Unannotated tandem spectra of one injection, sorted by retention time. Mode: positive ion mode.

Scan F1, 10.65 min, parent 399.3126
{"peaks": [[399.3135, 1.000], [129.9879, 0.116], [397.2915, 0.030], [158.9639, 0.027]]}

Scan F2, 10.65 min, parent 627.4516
{"peaks": [[226.9538, 1.000], [216.9247, 0.654], [158.9653, 0.456], [609.4232, 0.401], [447.3004, 0.294], [609.7490, 0.289], [563.3825, 0.288], [117.0929, 0.273], [409.2720, 0.268], [621.4276, 0.268], [467.3195, 0.243], [525.3591, 0.238], [389.2588, 0.235], [186.1261, 0.224]]}

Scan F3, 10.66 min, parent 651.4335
{"peaks": [[337.1086, 1.000], [629.1043, 0.806], [628.7693, 0.613], [629.4399, 0.527], [629.7748, 0.211], [338.1118, 0.204], [630.1064, 0.107], [226.9548, 0.083], [628.4368, 0.030], [158.9667, 0.028], [628.0871, 0.021], [629.3690, 0.020], [648.4510, 0.018], [337.0328, 0.018]]}

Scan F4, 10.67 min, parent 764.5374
{"peaks": [[764.5391, 1.000], [744.8563, 0.169], [745.1899, 0.159], [745.5241, 0.120], [745.8582, 0.044], [226.9546, 0.029], [762.7285, 0.025], [762.9261, 0.020], [438.2959, 0.017], [762.5261, 0.016], [216.9266, 0.015], [746.1946, 0.013], [467.3162, 0.012], [158.9676, 0.010]]}

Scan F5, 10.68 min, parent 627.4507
{"peaks": [[226.9550, 1.000], [447.3006, 0.959], [621.4246, 0.892], [216.9252, 0.838], [505.3430, 0.792], [389.2523, 0.626], [563.3862, 0.584], [438.2971, 0.543], [158.9655, 0.470], [409.2747, 0.458], [380.2511, 0.409], [438.7964, 0.388], [496.3366, 0.379], [467.8146, 0.372]]}

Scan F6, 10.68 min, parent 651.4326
{"peaks": [[629.1057, 1.000], [628.7703, 0.883], [337.1088, 0.744], [629.4402, 0.688], [629.7737, 0.291], [338.1122, 0.158], [630.1091, 0.076], [226.9542, 0.071], [628.0996, 0.024], [630.4417, 0.024], [158.9656, 0.023], [629.1892, 0.019], [629.0001, 0.017], [243.9470, 0.017]]}

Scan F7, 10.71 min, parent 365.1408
{"peaks": [[365.1402, 1.000], [90.9787, 0.954], [158.9664, 0.692], [226.9545, 0.277], [161.0205, 0.069], [129.9903, 0.059], [243.1032, 0.046]]}

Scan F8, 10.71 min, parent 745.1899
{"peaks": [[745.1909, 1.000], [226.9529, 0.028], [265.9658, 0.022], [742.3063, 0.013], [438.2950, 0.012], [742.5112, 0.012], [496.3364, 0.011], [380.2499, 0.011], [447.3022, 0.011], [467.3140, 0.011], [158.9664, 0.011], [742.1063, 0.010], [129.9890, 0.009], [525.3591, 0.008]]}

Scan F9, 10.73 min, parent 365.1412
{"peaks": [[365.1415, 1.000], [90.9779, 0.941], [158.9652, 0.848], [226.9538, 0.360], [243.1019, 0.054]]}

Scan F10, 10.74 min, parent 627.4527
{"peaks": [[447.2984, 1.000], [563.3820, 0.937], [389.2549, 0.916], [438.2952, 0.871], [505.3403, 0.842], [226.9554, 0.819], [409.2737, 0.753], [621.4226, 0.729], [380.2541, 0.593], [467.3170, 0.526], [216.9243, 0.507], [496.3383, 0.444], [409.7725, 0.431], [117.0919, 0.427]]}

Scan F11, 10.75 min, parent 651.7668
{"peaks": [[629.1045, 1.000], [628.7695, 0.950], [629.4388, 0.692], [337.1091, 0.426], [629.7736, 0.314], [630.1057, 0.107], [338.1127, 0.097], [226.9524, 0.031], [648.4511, 0.029], [648.7850, 0.028], [158.9672, 0.023], [630.4373, 0.020], [648.1123, 0.016], [628.0964, 0.015]]}

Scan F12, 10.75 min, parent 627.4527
{"peaks": [[447.2984, 1.000], [621.4261, 0.990], [389.2566, 0.921], [563.3851, 0.854], [226.9519, 0.737], [438.2937, 0.645], [409.2741, 0.602], [505.3395, 0.570], [216.9252, 0.569], [496.3331, 0.563], [467.3185, 0.552], [158.9669, 0.550], [380.2537, 0.459], [622.4301, 0.350]]}

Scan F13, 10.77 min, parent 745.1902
{"peaks": [[745.1906, 1.000], [226.9542, 0.056], [265.9662, 0.041], [742.3111, 0.028], [158.9660, 0.025], [742.1055, 0.023], [737.5134, 0.017], [741.9097, 0.014], [496.3368, 0.014], [742.5143, 0.013], [389.2553, 0.013], [742.0228, 0.012], [629.1083, 0.011], [733.0972, 0.011]]}

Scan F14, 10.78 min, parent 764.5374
{"peaks": [[764.5382, 1.000], [745.1912, 0.030], [744.8575, 0.028], [226.9532, 0.025], [745.5227, 0.018], [438.2934, 0.012], [467.3135, 0.012], [762.7243, 0.011], [409.2708, 0.010], [496.3375, 0.010], [762.5236, 0.010], [525.3580, 0.010], [745.8640, 0.009], [737.5110, 0.008]]}

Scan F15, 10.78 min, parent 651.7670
{"peaks": [[629.1045, 1.000], [628.7697, 0.913], [629.4387, 0.648], [337.1089, 0.470], [629.7720, 0.312], [338.1124, 0.096], [648.4523, 0.091], [630.1051, 0.078], [648.7861, 0.056], [226.9556, 0.041], [649.1201, 0.028], [630.4389, 0.027], [648.1211, 0.022], [630.7799, 0.016]]}

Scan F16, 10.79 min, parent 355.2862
{"peaks": [[355.2846, 1.000], [90.9760, 0.105], [158.9653, 0.079], [80.9478, 0.042], [217.0835, 0.036], [82.9439, 0.036]]}

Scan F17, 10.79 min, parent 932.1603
{"peaks": [[932.1603, 1.000], [226.9526, 0.014], [679.4676, 0.012], [737.5150, 0.011], [563.3862, 0.009], [447.2978, 0.008], [158.9673, 0.006]]}

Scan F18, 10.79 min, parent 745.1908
{"peaks": [[745.1899, 1.000], [226.9525, 0.058], [265.9640, 0.052], [742.3125, 0.036], [742.1015, 0.026], [742.5179, 0.025], [158.9663, 0.017], [438.2991, 0.016], [742.9052, 0.015], [629.1171, 0.014], [628.7723, 0.014], [679.4695, 0.013], [741.9103, 0.012], [129.9886, 0.012]]}

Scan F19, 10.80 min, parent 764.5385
{"peaks": [[764.5386, 1.000], [745.1879, 0.024], [744.8563, 0.021], [226.9547, 0.017], [467.3145, 0.013], [745.5236, 0.013], [762.7287, 0.012], [438.2936, 0.011], [525.3562, 0.011], [762.5218, 0.009], [496.3377, 0.009], [409.2717, 0.009], [467.8140, 0.008], [447.2951, 0.008]]}

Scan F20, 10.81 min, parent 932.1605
{"peaks": [[932.1602, 1.000], [226.9522, 0.021], [563.3842, 0.009], [158.9672, 0.008], [737.5107, 0.007], [215.1484, 0.007], [795.5507, 0.007], [505.3423, 0.007], [853.6024, 0.007], [679.4605, 0.006], [157.1057, 0.006], [175.1331, 0.006], [186.1238, 0.006]]}

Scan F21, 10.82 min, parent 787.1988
{"peaks": [[764.5385, 1.000], [764.2040, 0.973], [764.8722, 0.682], [765.2079, 0.367], [765.5427, 0.148], [226.9525, 0.080], [765.8762, 0.050], [771.5273, 0.034], [764.1159, 0.033], [771.3278, 0.021], [745.5360, 0.020], [783.5457, 0.020], [745.2006, 0.019], [771.7857, 0.016]]}

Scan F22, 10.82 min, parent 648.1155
{"peaks": [[628.7697, 1.000], [629.1039, 0.975], [648.1180, 0.642], [337.1093, 0.525], [629.4388, 0.474], [629.7727, 0.204], [338.1135, 0.083], [630.1155, 0.062], [226.9524, 0.053], [629.0291, 0.024], [628.6434, 0.017], [628.9881, 0.015], [242.9278, 0.014], [628.9203, 0.014]]}

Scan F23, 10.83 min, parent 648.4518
{"peaks": [[628.7688, 1.000], [648.4506, 0.998], [629.1032, 0.854], [337.1085, 0.638], [629.4385, 0.408], [629.7738, 0.169], [338.1125, 0.085], [630.1093, 0.057], [158.9660, 0.029], [226.9548, 0.023], [628.6503, 0.016], [563.3878, 0.013], [243.9433, 0.012], [630.4504, 0.012]]}

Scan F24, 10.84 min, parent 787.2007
{"peaks": [[764.5362, 1.000], [764.2031, 0.960], [764.8734, 0.647], [765.2051, 0.358], [765.5401, 0.223], [765.8728, 0.076], [226.9544, 0.068], [783.5482, 0.030], [771.3273, 0.030], [771.5278, 0.030], [766.2059, 0.024], [771.1265, 0.023], [771.7188, 0.020], [771.9273, 0.018]]}

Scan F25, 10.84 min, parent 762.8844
{"peaks": [[226.9539, 1.000], [496.3341, 0.575], [438.2964, 0.543], [380.2503, 0.481], [745.1840, 0.480], [744.8552, 0.467], [409.2753, 0.450], [467.3154, 0.428], [737.5117, 0.390], [525.3651, 0.343], [352.9036, 0.337], [554.3768, 0.334], [216.9243, 0.333], [745.5220, 0.313]]}

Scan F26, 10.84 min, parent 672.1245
{"peaks": [[648.4509, 1.000], [648.1194, 0.908], [672.1235, 0.637], [628.7668, 0.526], [629.0994, 0.478], [648.7827, 0.407], [629.4384, 0.324], [226.9518, 0.232], [649.1187, 0.167], [265.9640, 0.150], [129.9894, 0.121], [629.7748, 0.119], [158.9672, 0.113], [647.7799, 0.087]]}

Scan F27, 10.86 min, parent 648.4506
{"peaks": [[648.4515, 1.000], [628.7695, 0.312], [337.1086, 0.288], [629.1036, 0.258], [629.4372, 0.150], [629.7736, 0.052], [338.1107, 0.038], [226.9546, 0.022], [630.1057, 0.022], [158.9658, 0.016], [90.9783, 0.008], [438.2946, 0.007], [243.9459, 0.007], [621.4338, 0.007]]}

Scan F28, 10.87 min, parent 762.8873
{"peaks": [[226.9540, 1.000], [496.3371, 0.634], [467.3156, 0.578], [744.8515, 0.548], [409.2732, 0.524], [737.5114, 0.496], [438.2934, 0.451], [554.3790, 0.448], [525.3588, 0.438], [583.4022, 0.429], [380.2486, 0.419], [745.1897, 0.414], [496.8375, 0.387], [447.2955, 0.378]]}

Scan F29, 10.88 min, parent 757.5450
{"peaks": [[467.3149, 1.000], [438.2944, 0.871], [226.9536, 0.759], [525.3598, 0.654], [409.2719, 0.616], [496.3378, 0.596], [467.8173, 0.422], [554.3792, 0.419], [389.2563, 0.397], [447.3000, 0.382], [505.3403, 0.373], [380.2533, 0.360], [438.7996, 0.334], [216.9240, 0.279]]}

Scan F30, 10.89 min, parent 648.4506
{"peaks": [[648.4508, 1.000], [337.1081, 0.134], [628.7693, 0.072], [629.1038, 0.064], [629.4389, 0.044], [629.7711, 0.017], [338.1106, 0.013], [226.9536, 0.010], [505.3405, 0.008], [447.2938, 0.008], [409.2777, 0.007], [158.9663, 0.007], [313.2036, 0.005], [630.1099, 0.005]]}

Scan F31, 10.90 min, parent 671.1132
{"peaks": [[648.4507, 1.000], [648.1173, 0.972], [648.7871, 0.633], [649.1195, 0.291], [226.9541, 0.102], [649.4513, 0.098], [265.9669, 0.075], [628.7693, 0.059], [647.4395, 0.052], [129.9891, 0.043], [647.7815, 0.038], [629.1042, 0.036], [649.7861, 0.036], [158.9634, 0.029]]}

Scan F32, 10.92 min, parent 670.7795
{"peaks": [[648.4514, 1.000], [648.1174, 0.750], [648.7860, 0.590], [649.1205, 0.241], [226.9540, 0.076], [649.4543, 0.067], [265.9640, 0.043], [647.7808, 0.037], [158.9670, 0.032], [648.3603, 0.025], [647.4478, 0.023], [129.9900, 0.019], [197.9752, 0.017], [667.4515, 0.016]]}

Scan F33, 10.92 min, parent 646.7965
{"peaks": [[337.1090, 1.000], [628.7725, 0.279], [629.1057, 0.236], [447.2950, 0.176], [621.4194, 0.172], [438.2938, 0.166], [496.3343, 0.129], [389.2564, 0.125], [226.9545, 0.116], [505.3405, 0.114], [409.2730, 0.106], [467.3201, 0.098], [563.3851, 0.094], [629.4352, 0.094]]}

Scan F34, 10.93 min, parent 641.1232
{"peaks": [[638.4338, 1.000], [638.1010, 0.899], [638.7692, 0.617], [639.1005, 0.296], [438.2926, 0.205], [639.4335, 0.170], [409.2713, 0.144], [447.2969, 0.138], [226.9544, 0.126], [380.2513, 0.126], [467.3158, 0.120], [389.2542, 0.117], [505.3405, 0.109], [496.3409, 0.101]]}

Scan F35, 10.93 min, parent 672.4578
{"peaks": [[648.4506, 1.000], [648.1166, 0.937], [648.7861, 0.554], [649.1215, 0.208], [672.4560, 0.052], [649.4526, 0.048], [265.9663, 0.044], [226.9532, 0.036], [647.7739, 0.028], [158.9664, 0.023], [649.7853, 0.021], [129.9895, 0.016], [648.3407, 0.015], [648.6480, 0.014]]}

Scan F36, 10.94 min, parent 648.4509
{"peaks": [[648.4509, 1.000], [337.1076, 0.032], [628.7704, 0.006], [505.3387, 0.006], [447.2976, 0.006], [389.2528, 0.005], [467.3142, 0.005]]}

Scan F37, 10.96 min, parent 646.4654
{"peaks": [[337.1082, 1.000], [447.2997, 0.461], [389.2544, 0.404], [563.3835, 0.386], [505.3401, 0.371], [467.3135, 0.339], [621.4277, 0.329], [496.3384, 0.324], [438.2948, 0.265], [380.2509, 0.249], [409.7786, 0.233], [409.2771, 0.218], [313.2027, 0.199], [438.7992, 0.187]]}

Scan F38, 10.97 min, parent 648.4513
{"peaks": [[648.4509, 1.000], [337.1086, 0.025], [447.2982, 0.006]]}

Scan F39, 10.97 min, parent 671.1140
{"peaks": [[648.4510, 1.000], [648.1174, 0.918], [648.7852, 0.660], [649.1212, 0.303], [649.4543, 0.100], [226.9532, 0.041], [649.7882, 0.032], [265.9634, 0.021], [647.4521, 0.016], [158.9659, 0.015], [647.7770, 0.015], [648.6623, 0.013], [667.8040, 0.011], [648.2332, 0.010]]}

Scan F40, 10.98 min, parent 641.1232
{"peaks": [[638.1005, 1.000], [638.4343, 0.901], [638.7718, 0.569], [409.2727, 0.494], [380.2525, 0.420], [438.2934, 0.368], [467.3175, 0.339], [447.2962, 0.326], [496.3372, 0.274], [389.2548, 0.266], [639.1031, 0.244], [409.7733, 0.225], [438.7936, 0.210], [505.3441, 0.206]]}

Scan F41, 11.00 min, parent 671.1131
{"peaks": [[648.4514, 1.000], [648.1177, 0.921], [648.7851, 0.701], [649.1194, 0.350], [649.4551, 0.117], [649.7863, 0.032], [226.9539, 0.031], [265.9646, 0.023], [158.9655, 0.019], [648.2925, 0.015], [667.7992, 0.015], [647.9827, 0.011], [647.7855, 0.010], [129.9905, 0.010]]}

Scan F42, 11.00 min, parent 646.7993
{"peaks": [[337.1084, 1.000], [505.3416, 0.318], [447.2963, 0.307], [438.2932, 0.296], [621.4272, 0.291], [389.2573, 0.281], [563.3827, 0.254], [467.3137, 0.224], [409.2702, 0.211], [380.2521, 0.195], [496.3319, 0.155], [467.8162, 0.147], [409.7738, 0.140], [525.3587, 0.136]]}

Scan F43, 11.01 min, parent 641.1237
{"peaks": [[438.2935, 1.000], [638.1019, 0.957], [638.4348, 0.896], [409.2727, 0.777], [638.7702, 0.775], [467.3136, 0.663], [447.2964, 0.654], [496.3352, 0.573], [389.2580, 0.525], [409.7739, 0.500], [380.2497, 0.495], [117.0925, 0.454], [505.3401, 0.436], [438.7956, 0.396]]}

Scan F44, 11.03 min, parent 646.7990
{"peaks": [[337.1087, 1.000], [447.2975, 0.485], [467.3147, 0.345], [505.3402, 0.331], [621.4275, 0.323], [438.2942, 0.294], [389.2573, 0.278], [563.3823, 0.264], [409.2729, 0.263], [496.3354, 0.248], [380.2495, 0.223], [438.7963, 0.182], [117.0917, 0.171], [175.1355, 0.142]]}

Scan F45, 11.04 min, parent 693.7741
{"peaks": [[648.1150, 1.000], [648.4518, 0.968], [648.7878, 0.641], [691.8071, 0.590], [691.4729, 0.503], [692.1396, 0.335], [226.9543, 0.316], [649.1224, 0.277], [216.9250, 0.191], [158.9657, 0.148], [649.4568, 0.117], [352.8978, 0.068], [218.9224, 0.058], [90.9786, 0.056]]}

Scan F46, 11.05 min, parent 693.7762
{"peaks": [[648.4523, 1.000], [648.1154, 0.931], [648.7885, 0.573], [691.8067, 0.551], [691.4708, 0.514], [692.1400, 0.387], [226.9550, 0.336], [649.1183, 0.268], [216.9261, 0.139], [667.7977, 0.092], [649.4569, 0.087], [158.9660, 0.075], [668.1324, 0.068], [352.9064, 0.048]]}

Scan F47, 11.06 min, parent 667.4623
{"peaks": [[648.1155, 1.000], [648.4497, 0.939], [648.7846, 0.592], [649.1191, 0.227], [667.4628, 0.163], [649.4532, 0.060], [226.9536, 0.047], [158.9659, 0.027], [664.4795, 0.020], [648.3388, 0.012], [649.7872, 0.011], [648.2843, 0.010]]}

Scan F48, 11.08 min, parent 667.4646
{"peaks": [[648.1161, 1.000], [648.4493, 0.951], [648.7837, 0.540], [667.4624, 0.275], [649.1187, 0.215], [649.4510, 0.070], [226.9522, 0.045], [664.4761, 0.023], [158.9653, 0.023], [649.7881, 0.018], [648.6297, 0.013], [648.2229, 0.012], [90.9777, 0.012], [265.9620, 0.010]]}

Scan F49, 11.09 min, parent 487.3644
{"peaks": [[487.3644, 1.000], [158.9642, 0.145], [90.9764, 0.097], [226.9506, 0.060], [216.9231, 0.057], [217.0842, 0.045], [485.3446, 0.042], [80.9493, 0.038], [129.9905, 0.036]]}

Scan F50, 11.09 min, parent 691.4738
{"peaks": [[648.1147, 1.000], [648.4499, 0.982], [648.7839, 0.668], [667.7970, 0.590], [667.4644, 0.566], [691.4722, 0.449], [226.9530, 0.389], [668.1323, 0.374], [649.1194, 0.271], [216.9244, 0.223], [158.9651, 0.103], [649.4498, 0.098], [668.4683, 0.086], [352.9004, 0.069]]}

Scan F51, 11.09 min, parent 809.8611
{"peaks": [[764.5349, 1.000], [764.1996, 0.690], [764.8704, 0.681], [765.2045, 0.369], [265.9659, 0.197], [807.8886, 0.196], [783.8849, 0.191], [226.9523, 0.186], [784.2094, 0.182], [765.5328, 0.181], [783.5499, 0.152], [808.2250, 0.148], [807.5557, 0.142], [158.9671, 0.096]]}

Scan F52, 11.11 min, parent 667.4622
{"peaks": [[648.1164, 1.000], [667.4619, 0.980], [648.4495, 0.875], [648.7833, 0.546], [649.1194, 0.218], [226.9530, 0.066], [649.4532, 0.063], [158.9653, 0.042], [664.4744, 0.038], [90.9773, 0.020], [311.2985, 0.018], [649.7909, 0.017], [648.2092, 0.014], [648.6011, 0.013]]}

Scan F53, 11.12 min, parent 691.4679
{"peaks": [[667.7973, 1.000], [667.4631, 0.978], [668.1311, 0.559], [648.4529, 0.536], [648.1150, 0.529], [691.4667, 0.402], [226.9540, 0.306], [648.7809, 0.305], [668.4645, 0.177], [649.1190, 0.159], [216.9232, 0.141], [666.7907, 0.116], [667.1242, 0.105], [668.7949, 0.064]]}

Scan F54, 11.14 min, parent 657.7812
{"peaks": [[657.7813, 1.000], [226.9519, 0.108], [158.9635, 0.070], [216.9245, 0.067], [642.4485, 0.065], [447.2997, 0.064], [438.2913, 0.054], [380.2532, 0.044], [467.3087, 0.044], [621.4271, 0.043], [218.9247, 0.042], [351.2270, 0.040], [409.2671, 0.040], [448.3036, 0.036]]}

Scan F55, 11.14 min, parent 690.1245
{"peaks": [[667.7979, 1.000], [667.4630, 0.830], [668.1321, 0.728], [668.4661, 0.361], [648.1163, 0.258], [648.4484, 0.211], [226.9534, 0.202], [668.8046, 0.108], [648.7825, 0.095], [216.9236, 0.092], [667.1322, 0.080], [649.1194, 0.050], [158.9648, 0.049], [90.9778, 0.044]]}

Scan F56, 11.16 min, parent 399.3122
{"peaks": [[399.3121, 1.000], [129.9888, 0.126], [265.9656, 0.029], [85.9962, 0.028], [397.2863, 0.025], [90.9756, 0.021], [197.9794, 0.021], [261.1070, 0.019]]}

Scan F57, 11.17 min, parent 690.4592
{"peaks": [[667.7969, 1.000], [667.4617, 0.940], [668.1312, 0.669], [668.4639, 0.365], [668.7987, 0.173], [226.9521, 0.134], [648.1185, 0.134], [648.4488, 0.095], [158.9647, 0.067], [216.9238, 0.064], [667.1199, 0.055], [669.1307, 0.052], [648.7807, 0.046], [666.7866, 0.042]]}

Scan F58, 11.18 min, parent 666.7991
{"peaks": [[648.1139, 1.000], [648.4512, 0.968], [648.7827, 0.466], [663.4712, 0.274], [226.9528, 0.223], [664.4722, 0.152], [649.1234, 0.151], [447.2980, 0.082], [505.3347, 0.073], [389.2527, 0.070], [158.9651, 0.070], [563.3809, 0.066], [409.2743, 0.064], [496.3315, 0.063]]}

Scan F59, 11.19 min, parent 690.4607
{"peaks": [[667.4626, 1.000], [667.7973, 0.943], [668.1325, 0.659], [668.4638, 0.362], [668.8016, 0.121], [226.9534, 0.080], [216.9233, 0.056], [648.1194, 0.045], [669.1322, 0.041], [648.4491, 0.037], [667.1276, 0.035], [666.7889, 0.032], [648.7878, 0.024], [158.9657, 0.020]]}

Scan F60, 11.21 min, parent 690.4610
{"peaks": [[667.7980, 1.000], [667.4642, 0.943], [668.1332, 0.644], [668.4668, 0.316], [668.8012, 0.118], [226.9530, 0.068], [669.1356, 0.033], [216.9251, 0.029], [667.1282, 0.027], [666.7972, 0.021], [648.4496, 0.019], [648.1148, 0.018], [668.0366, 0.016], [158.9648, 0.014]]}

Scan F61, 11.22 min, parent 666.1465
{"peaks": [[663.4703, 1.000], [226.9537, 0.820], [648.1137, 0.642], [447.2959, 0.498], [648.4497, 0.482], [664.4777, 0.374], [158.9664, 0.368], [467.3174, 0.302], [438.2931, 0.302], [409.2734, 0.273], [389.2547, 0.262], [505.3361, 0.260], [621.4248, 0.250], [648.7860, 0.245]]}

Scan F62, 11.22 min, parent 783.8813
{"peaks": [[764.5359, 1.000], [764.2032, 0.844], [783.8834, 0.839], [764.8714, 0.664], [765.2052, 0.270], [765.5366, 0.123], [226.9524, 0.070], [780.3278, 0.034], [764.7737, 0.027], [765.8792, 0.025], [667.7957, 0.024], [780.1270, 0.023], [771.7249, 0.021], [265.9669, 0.020]]}

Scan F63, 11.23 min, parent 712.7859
{"peaks": [[667.7976, 1.000], [668.1326, 0.676], [667.4628, 0.626], [709.7518, 0.416], [668.4631, 0.354], [709.9963, 0.330], [709.4912, 0.242], [711.1521, 0.229], [710.2454, 0.194], [710.8145, 0.188], [710.4999, 0.118], [668.8066, 0.111], [226.9541, 0.097], [158.9656, 0.076]]}

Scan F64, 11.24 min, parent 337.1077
{"peaks": [[337.1080, 1.000], [335.1841, 0.114]]}

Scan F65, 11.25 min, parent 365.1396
{"peaks": [[365.1391, 1.000], [90.9776, 0.797], [158.9650, 0.549], [226.9520, 0.238], [243.1016, 0.049], [91.9836, 0.026]]}

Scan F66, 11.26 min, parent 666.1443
{"peaks": [[663.4692, 1.000], [226.9537, 0.728], [438.2890, 0.612], [389.2575, 0.591], [664.4746, 0.582], [621.4244, 0.559], [505.3375, 0.522], [467.3143, 0.502], [447.2990, 0.471], [409.2704, 0.464], [563.3840, 0.406], [158.9652, 0.338], [380.2509, 0.310], [525.3534, 0.304]]}

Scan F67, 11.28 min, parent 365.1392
{"peaks": [[365.1390, 1.000], [90.9779, 0.937], [158.9655, 0.916], [226.9540, 0.318], [243.1019, 0.080], [105.0309, 0.048]]}

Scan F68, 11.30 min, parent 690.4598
{"peaks": [[667.7969, 1.000], [667.4625, 0.920], [668.1315, 0.664], [668.4651, 0.312], [668.8000, 0.124], [226.9536, 0.033], [669.1351, 0.031], [687.1436, 0.023], [687.4761, 0.016], [667.6702, 0.012], [216.9227, 0.010], [668.3663, 0.010]]}

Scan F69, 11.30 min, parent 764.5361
{"peaks": [[764.5353, 1.000], [226.9527, 0.025], [762.5251, 0.016], [762.7252, 0.013], [496.3394, 0.012], [762.9080, 0.011], [525.3558, 0.009], [762.3231, 0.008], [467.3144, 0.008], [554.3796, 0.006], [409.2661, 0.006], [216.9242, 0.006], [438.2924, 0.006], [583.3975, 0.006]]}

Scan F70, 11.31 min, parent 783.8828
{"peaks": [[783.8823, 1.000], [764.5356, 0.401], [764.1986, 0.304], [764.8716, 0.216], [765.2036, 0.098], [226.9542, 0.051], [765.5399, 0.045], [667.4598, 0.025], [668.1321, 0.019], [265.9629, 0.017], [158.9676, 0.017], [667.7993, 0.017], [765.8761, 0.016], [780.1341, 0.015]]}

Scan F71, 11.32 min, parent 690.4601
{"peaks": [[667.7974, 1.000], [667.4627, 0.896], [668.1306, 0.635], [668.4664, 0.313], [668.8012, 0.124], [687.1445, 0.040], [669.1325, 0.040], [687.4762, 0.030], [226.9536, 0.025], [686.8132, 0.020], [687.8178, 0.013], [216.9237, 0.012]]}

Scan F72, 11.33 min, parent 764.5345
{"peaks": [[764.5359, 1.000], [226.9542, 0.030], [762.9160, 0.025], [762.5189, 0.021], [762.7192, 0.016], [216.9260, 0.013], [762.3221, 0.012], [438.2928, 0.009], [447.2953, 0.009], [467.3134, 0.007], [158.9672, 0.006], [525.3572, 0.006], [496.3348, 0.006], [667.7950, 0.006]]}

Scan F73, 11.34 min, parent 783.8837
{"peaks": [[783.8837, 1.000], [764.5359, 0.231], [764.2012, 0.229], [764.8711, 0.164], [765.2074, 0.074], [226.9532, 0.039], [765.5391, 0.024], [667.7943, 0.019], [668.1340, 0.018], [771.3213, 0.016], [667.4662, 0.015], [780.1285, 0.014], [265.9659, 0.013], [771.5290, 0.013]]}

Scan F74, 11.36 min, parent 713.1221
{"peaks": [[667.7965, 1.000], [667.4614, 0.871], [668.1313, 0.562], [711.1540, 0.556], [710.8168, 0.410], [668.4637, 0.337], [711.4860, 0.327], [709.9980, 0.230], [709.7487, 0.181], [687.1414, 0.121], [710.2498, 0.112], [709.4944, 0.107], [668.8019, 0.105], [686.8055, 0.101]]}

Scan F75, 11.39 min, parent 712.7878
{"peaks": [[667.7942, 1.000], [667.4626, 0.754], [668.1307, 0.619], [711.1528, 0.465], [710.8167, 0.464], [668.4628, 0.405], [687.1434, 0.373], [686.8080, 0.369], [709.7490, 0.270], [687.4760, 0.261], [709.9969, 0.260], [710.2425, 0.234], [709.4966, 0.213], [710.4941, 0.113]]}

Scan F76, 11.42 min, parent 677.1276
{"peaks": [[365.1400, 1.000], [677.1275, 0.863], [337.1071, 0.490], [226.9518, 0.306], [265.9629, 0.219], [366.1438, 0.168], [158.9663, 0.122], [129.9883, 0.119], [90.9781, 0.085], [505.3410, 0.071], [438.2990, 0.063], [409.2747, 0.060], [661.4442, 0.058], [197.9779, 0.058]]}

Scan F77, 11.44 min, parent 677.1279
{"peaks": [[677.1276, 1.000], [365.1379, 0.912], [337.1083, 0.512], [265.9633, 0.256], [226.9524, 0.252], [366.1425, 0.146], [129.9893, 0.126], [158.9653, 0.099], [338.1109, 0.099], [661.4578, 0.094], [135.0035, 0.055], [662.1232, 0.046], [90.9775, 0.046], [197.9765, 0.045]]}

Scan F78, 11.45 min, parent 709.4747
{"peaks": [[687.1434, 1.000], [686.8091, 0.896], [687.4775, 0.642], [667.4655, 0.326], [667.7967, 0.311], [365.1382, 0.294], [687.8149, 0.283], [668.1259, 0.229], [707.4935, 0.195], [709.4850, 0.126], [688.1454, 0.089], [226.9534, 0.082], [668.4652, 0.071], [707.0870, 0.058]]}

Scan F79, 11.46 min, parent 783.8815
{"peaks": [[783.8815, 1.000], [764.5366, 0.034], [764.2024, 0.028], [764.8665, 0.025], [226.9529, 0.016], [780.5298, 0.011], [765.2012, 0.010], [409.2702, 0.008], [554.3806, 0.007], [771.3318, 0.007], [467.3109, 0.006], [782.0495, 0.006], [438.2977, 0.006], [525.8570, 0.006]]}

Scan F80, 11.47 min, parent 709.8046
{"peaks": [[686.8086, 1.000], [687.1439, 0.948], [687.4769, 0.718], [687.8146, 0.379], [365.1383, 0.196], [667.4611, 0.196], [667.7988, 0.179], [707.4978, 0.143], [688.1450, 0.141], [668.1285, 0.086], [686.4761, 0.073], [686.1370, 0.058], [366.1415, 0.049], [668.4675, 0.047]]}

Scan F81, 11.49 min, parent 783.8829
{"peaks": [[783.8818, 1.000], [764.5358, 0.031], [764.2017, 0.023], [764.8686, 0.019], [226.9528, 0.017], [467.3104, 0.010], [438.2913, 0.009], [496.3334, 0.008], [780.5356, 0.008], [525.3576, 0.008], [554.3745, 0.006], [409.2670, 0.006], [771.5295, 0.006], [765.1969, 0.006]]}

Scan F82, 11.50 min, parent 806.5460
{"peaks": [[783.8810, 1.000], [783.5483, 0.804], [784.2170, 0.630], [784.5503, 0.286], [226.9525, 0.175], [784.8862, 0.140], [265.9626, 0.080], [785.2222, 0.059], [362.9269, 0.036], [764.2000, 0.026], [764.8638, 0.021], [158.9627, 0.020], [764.5342, 0.020], [802.8848, 0.015]]}

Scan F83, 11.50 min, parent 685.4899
{"peaks": [[667.4597, 1.000], [667.7963, 0.990], [668.1296, 0.364], [438.2903, 0.139], [668.4659, 0.132], [496.3351, 0.121], [226.9546, 0.119], [679.4650, 0.117], [447.2950, 0.113], [158.9630, 0.100], [505.3360, 0.086], [389.2542, 0.081], [409.2678, 0.080], [380.2455, 0.075]]}

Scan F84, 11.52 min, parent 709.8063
{"peaks": [[687.1433, 1.000], [686.8093, 0.948], [687.4777, 0.682], [687.8126, 0.332], [688.1472, 0.132], [365.1373, 0.080], [707.4966, 0.063], [667.7977, 0.041], [688.4807, 0.038], [667.4634, 0.030], [366.1446, 0.028], [686.4771, 0.022], [686.1433, 0.019], [226.9519, 0.018]]}

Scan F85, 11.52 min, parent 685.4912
{"peaks": [[667.4614, 1.000], [667.7956, 0.693], [668.1306, 0.399], [409.2701, 0.286], [467.3095, 0.207], [438.2896, 0.203], [554.3763, 0.186], [680.4721, 0.182], [117.0910, 0.176], [226.9524, 0.175], [683.4236, 0.172], [496.3296, 0.166], [389.2504, 0.164], [679.4672, 0.160]]}

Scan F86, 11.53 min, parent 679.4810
{"peaks": [[365.1379, 1.000], [677.1243, 0.563], [337.1072, 0.557], [676.7902, 0.497], [677.4626, 0.388], [438.2916, 0.208], [366.1418, 0.200], [677.7955, 0.180], [409.2697, 0.161], [447.2955, 0.139], [467.3159, 0.137], [496.3325, 0.136], [226.9529, 0.131], [380.2468, 0.119]]}

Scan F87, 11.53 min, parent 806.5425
{"peaks": [[783.8815, 1.000], [783.5457, 0.835], [784.2153, 0.647], [784.5490, 0.332], [226.9535, 0.159], [784.8868, 0.149], [785.2169, 0.070], [265.9617, 0.050], [783.7746, 0.023], [362.9295, 0.022], [803.2280, 0.020], [785.5479, 0.020], [430.9189, 0.020], [158.9630, 0.018]]}

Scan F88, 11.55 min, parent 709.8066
{"peaks": [[687.1431, 1.000], [686.8096, 0.900], [687.4776, 0.630], [687.8122, 0.344], [688.1465, 0.130], [365.1405, 0.055], [707.4957, 0.045], [688.4793, 0.042], [226.9515, 0.018], [366.1421, 0.016], [688.8137, 0.016], [686.4732, 0.016], [667.4604, 0.014], [687.0036, 0.012]]}

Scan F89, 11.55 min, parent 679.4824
{"peaks": [[365.1376, 1.000], [337.1069, 0.481], [677.1270, 0.360], [676.7924, 0.312], [677.4617, 0.274], [496.3356, 0.219], [438.2888, 0.217], [366.1413, 0.207], [409.2684, 0.193], [226.9527, 0.167], [677.7995, 0.152], [158.9654, 0.132], [467.3123, 0.117], [447.2975, 0.115]]}

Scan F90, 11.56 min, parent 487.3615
{"peaks": [[487.3640, 1.000], [158.9649, 0.186], [90.9779, 0.133], [216.9234, 0.105], [226.9554, 0.082], [129.9874, 0.051], [217.0812, 0.049], [485.3497, 0.045], [218.9261, 0.030]]}

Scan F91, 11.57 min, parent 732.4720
{"peaks": [[686.8087, 1.000], [687.1438, 0.958], [687.4781, 0.597], [730.4993, 0.353], [226.9523, 0.244], [730.1661, 0.241], [687.8117, 0.232], [730.8403, 0.206], [688.1475, 0.128], [158.9662, 0.088], [688.4747, 0.048], [715.6832, 0.041], [265.9673, 0.035], [716.0767, 0.035]]}

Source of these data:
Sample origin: Homo sapiens
MS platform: impact
Method: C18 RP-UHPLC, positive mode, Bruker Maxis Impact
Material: Stool
Data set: SEED - Disease-associated microbial species, for disease diagnosis and preventionof Type I diabetes
MassIVE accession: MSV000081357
